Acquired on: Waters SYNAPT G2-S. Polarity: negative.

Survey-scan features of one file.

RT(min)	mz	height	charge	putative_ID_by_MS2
3.29	229.017	2.1e4	-
3.29	321.155	1.2e4	-
3.29	341.124	8.4e3	-
3.29	195.066	2.5e3	-
3.29	233.044	2.5e3	-
3.29	407.137	2.2e3	-
3.29	273.044	1.8e3	-
3.29	209.045	1.7e3	-
3.29	389.143	1.6e3	-
3.37	439.160	4.8e4	1
3.37	363.165	4.3e4	1
3.37	236.093	2.1e4	-
3.37	431.153	5.2e3	-
3.37	441.173	5.0e3	-
3.37	507.147	3.3e3	-
3.37	285.134	2.7e3	-
3.37	425.142	1.6e3	-
3.37	541.264	1.6e3	-
3.43	447.223	2.7e3	-
3.43	497.189	1.7e3	-
3.49	245.049	5.9e4	-
3.49	449.202	6.2e3	-
3.49	453.175	4.5e3	-
3.49	303.108	3.1e3	-
3.49	407.192	3.1e3	-
3.49	371.096	2.6e3	-
3.49	471.184	2.6e3	-
3.49	481.133	2.4e3	-
3.49	253.107	2.0e3	-
3.49	313.037	1.9e3	-
3.57	197.082	3.4e4	-
3.57	219.064	2.9e4	-
3.57	153.092	1.0e4	-
3.57	385.187	8.9e3	-
3.57	425.181	5.1e3	1
3.57	385.149	4.4e3	1
3.57	287.051	2.9e3	-
3.57	405.120	2.1e3	-
3.57	281.033	1.9e3	-
3.63	387.202	2.3e4	1
3.63	269.150	1.6e4	-
3.63	455.190	3.7e3	-
3.63	523.203	2.4e3	-
3.71	243.123	1.1e4	-
3.71	207.064	6.8e3	-
3.71	265.106	3.2e3	-
3.71	313.093	3.0e3	-
3.71	141.092	2.8e3	-
3.71	273.007	2.1e3	-
3.71	347.171	1.8e3	-
3.77	361.150	3.2e4	1
3.77	343.140	9.9e3	1
3.77	383.132	9.4e3	1
3.77	399.165	4.4e3	1
3.77	381.118	4.0e3	-
3.77	401.181	3.4e3	-
3.77	367.103	3.4e3	-
3.77	193.050	2.2e3	-
3.77	405.176	1.7e3	-
3.85	325.093	4.9e3	1
3.85	447.223	3.6e3	-
3.85	335.134	2.7e3	-
3.85	283.119	1.9e3	-
3.85	222.974	1.6e3	-
3.91	385.169	3.6e4	-
3.91	459.150	1.6e4	1
3.91	481.131	7.1e3	-
3.91	241.108	5.5e3	-
3.91	197.118	3.6e3	-
3.91	377.144	3.4e3	-
3.91	387.168	3.2e3	-
3.91	261.044	2.8e3	-
3.91	473.129	2.3e3	-
3.91	229.144	2.0e3	-
3.96	359.134	5.0e4	1
3.96	183.103	2.5e4	-
3.96	427.122	2.0e4	1
3.96	175.025	1.3e4	-
3.96	457.134	7.2e3	-
3.96	495.111	3.4e3	-
3.96	479.116	2.8e3	-
3.96	245.139	2.8e3	-
3.96	449.202	2.6e3	-
3.96	389.217	2.4e3	-
4.04	425.145	3.4e4	-	C20H25O10-
4.04	447.127	1.0e4	-
4.04	201.022	2.1e3	-
4.10	383.171	4.4e3	-
4.18	265.108	4.0e3	-
4.18	549.118	2.5e3	-
4.24	447.187	3.5e3	-
4.24	539.249	1.7e3	1
4.32	345.155	3.7e5	1
4.32	413.142	3.6e4	1
4.32	187.097	1.9e4	1
4.32	507.147	1.7e4	-
4.32	209.079	1.0e4	1
4.32	554.130	4.9e3	-
4.32	125.097	3.1e3	-
4.32	387.201	2.3e3	-
